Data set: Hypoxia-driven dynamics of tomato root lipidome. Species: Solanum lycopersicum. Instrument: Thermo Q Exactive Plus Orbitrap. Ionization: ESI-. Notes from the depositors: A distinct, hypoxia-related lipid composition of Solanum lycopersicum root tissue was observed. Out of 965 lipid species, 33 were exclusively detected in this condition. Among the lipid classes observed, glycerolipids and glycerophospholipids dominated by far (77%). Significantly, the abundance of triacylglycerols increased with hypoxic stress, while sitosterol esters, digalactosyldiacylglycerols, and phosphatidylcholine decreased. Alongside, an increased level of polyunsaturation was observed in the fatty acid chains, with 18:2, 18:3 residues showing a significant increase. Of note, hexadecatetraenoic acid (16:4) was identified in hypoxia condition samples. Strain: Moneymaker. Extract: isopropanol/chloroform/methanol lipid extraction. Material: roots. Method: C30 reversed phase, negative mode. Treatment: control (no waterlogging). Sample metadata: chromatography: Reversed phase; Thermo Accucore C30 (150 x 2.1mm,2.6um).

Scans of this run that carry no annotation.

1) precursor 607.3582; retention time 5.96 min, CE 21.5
64.6121 <0.084>, 70.8399 <0.416>, 70.8441 <0.230>
85.2437 <0.095>, 148.9486 <0.080>, 163.0326 <1.000>
204.3275 <0.104>, 376.4741 <0.102>, 561.3504 <0.403>

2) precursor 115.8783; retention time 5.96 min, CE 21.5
99.9243 <1.000>, 115.8786 <0.060>

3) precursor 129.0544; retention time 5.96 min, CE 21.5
84.9836 <0.391>, 85.0280 <0.265>, 99.9243 <1.000>

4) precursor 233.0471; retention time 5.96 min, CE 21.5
62.9205 <0.025>, 69.0733 <0.644>, 83.0487 <0.070>
129.0179 <0.032>, 188.9421 <0.033>, 205.0428 <0.033>
233.0467 <1.000>

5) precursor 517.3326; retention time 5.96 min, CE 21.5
58.9475 <0.011>, 81.9053 <0.013>, 157.1469 <0.014>
179.1077 <0.021>, 341.2133 <0.020>, 361.2375 <0.048>
499.3423 <0.026>, 517.3322 <1.000>

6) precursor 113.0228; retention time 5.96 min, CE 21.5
68.9942 <1.000>

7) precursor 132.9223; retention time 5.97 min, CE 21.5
100.9322 <0.100>, 115.9194 <1.000>, 116.9196 <0.039>
132.9222 <0.178>

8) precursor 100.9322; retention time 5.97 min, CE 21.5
70.8789 <0.005>, 100.9322 <1.000>

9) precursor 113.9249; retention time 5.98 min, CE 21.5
68.9943 <0.177>, 69.9976 <0.145>, 97.9298 <0.116>
113.9249 <1.000>

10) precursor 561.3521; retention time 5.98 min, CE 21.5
163.0326 <1.000>, 561.3526 <0.102>

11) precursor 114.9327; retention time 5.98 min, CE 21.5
68.9943 <0.071>, 97.9299 <0.097>, 99.9243 <0.864>
114.9328 <1.000>

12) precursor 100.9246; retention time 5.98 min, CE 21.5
99.9243 <0.284>, 100.8983 <0.007>, 100.9246 <0.292>
100.9322 <1.000>, 100.9626 <0.006>

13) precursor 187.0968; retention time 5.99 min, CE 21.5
56.0615 <0.031>, 59.0122 <0.032>, 69.9803 <0.294>
97.9297 <0.044>, 98.9377 <0.042>, 113.9252 <0.110>
115.9194 <0.054>, 125.0958 <0.508>, 142.8969 <0.067>
143.8976 <0.110>, 158.8921 <0.160>, 159.8926 <0.153>
187.0970 <1.000>

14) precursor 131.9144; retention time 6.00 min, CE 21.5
99.9244 <0.080>, 100.9322 <0.063>, 115.9194 <1.000>

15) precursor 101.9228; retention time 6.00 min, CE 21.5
99.9244 <1.000>, 101.9227 <0.449>

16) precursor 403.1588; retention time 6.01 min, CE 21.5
68.9912 <0.205>, 68.9955 <0.258>, 80.9743 <0.016>
168.7983 <0.017>, 169.9055 <0.018>, 283.7803 <0.024>
284.7816 <0.081>, 351.7246 <0.018>, 394.3360 <0.017>
403.1583 <1.000>

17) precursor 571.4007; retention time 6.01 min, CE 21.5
104.8891 <0.234>, 112.9843 <0.322>, 163.0325 <1.000>
246.7328 <0.250>, 487.2317 <0.288>

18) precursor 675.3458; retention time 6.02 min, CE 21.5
68.9940 <0.107>, 112.9842 <1.000>, 158.9742 <0.086>
163.0324 <0.047>, 375.9116 <0.031>

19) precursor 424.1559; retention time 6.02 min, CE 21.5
82.8829 <0.153>, 99.9244 <0.630>, 100.9322 <0.250>
115.9193 <0.727>, 144.9221 <0.567>, 154.1688 <0.194>
199.9900 <0.183>, 261.9504 <0.325>, 379.1593 <1.000>

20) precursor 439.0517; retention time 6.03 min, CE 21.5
68.9942 <0.083>, 112.9842 <0.717>, 163.0345 <0.034>
325.0589 <1.000>, 325.0977 <0.048>

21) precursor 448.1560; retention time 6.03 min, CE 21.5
68.9952 <0.038>, 70.8832 <0.038>, 72.0227 <0.035>
99.9243 <0.627>, 100.9324 <0.142>, 115.9193 <0.300>
144.9222 <0.500>, 403.1580 <1.000>, 403.2090 <0.075>
404.1648 <0.082>

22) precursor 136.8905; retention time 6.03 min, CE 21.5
70.9836 <0.080>, 93.0331 <0.270>, 99.9252 <0.015>
136.8905 <1.000>

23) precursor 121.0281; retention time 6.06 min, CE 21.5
68.0763 <0.032>, 94.0284 <0.052>, 102.0183 <0.027>
121.0281 <1.000>

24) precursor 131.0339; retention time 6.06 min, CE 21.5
85.0644 <0.066>, 87.0438 <0.141>, 98.9375 <0.051>
99.9243 <0.356>, 113.9250 <1.000>, 131.0340 <0.101>

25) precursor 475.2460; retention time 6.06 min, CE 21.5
70.0343 <0.193>, 163.0325 <1.000>

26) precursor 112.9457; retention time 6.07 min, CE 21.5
68.9943 <1.000>

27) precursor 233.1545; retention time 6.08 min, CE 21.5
57.9431 <0.006>, 63.9304 <0.007>, 70.8782 <0.029>
83.0489 <0.012>, 163.0321 <0.008>, 188.9410 <0.009>
233.1543 <1.000>

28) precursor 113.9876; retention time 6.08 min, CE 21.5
68.9942 <1.000>, 69.9976 <0.814>, 92.9756 <0.034>
97.9299 <0.645>, 113.9877 <0.114>

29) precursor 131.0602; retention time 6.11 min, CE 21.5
87.0435 <0.104>, 98.9377 <0.045>, 99.9243 <0.240>
113.9249 <0.667>, 131.0603 <1.000>

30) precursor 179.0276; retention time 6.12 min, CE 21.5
84.9843 <0.026>, 84.9892 <0.061>, 115.9190 <0.073>
131.0589 <0.027>, 134.8739 <0.112>, 134.9866 <0.115>
146.0470 <0.129>, 150.9532 <0.065>, 162.0244 <0.082>
163.0271 <0.026>, 179.0275 <1.000>
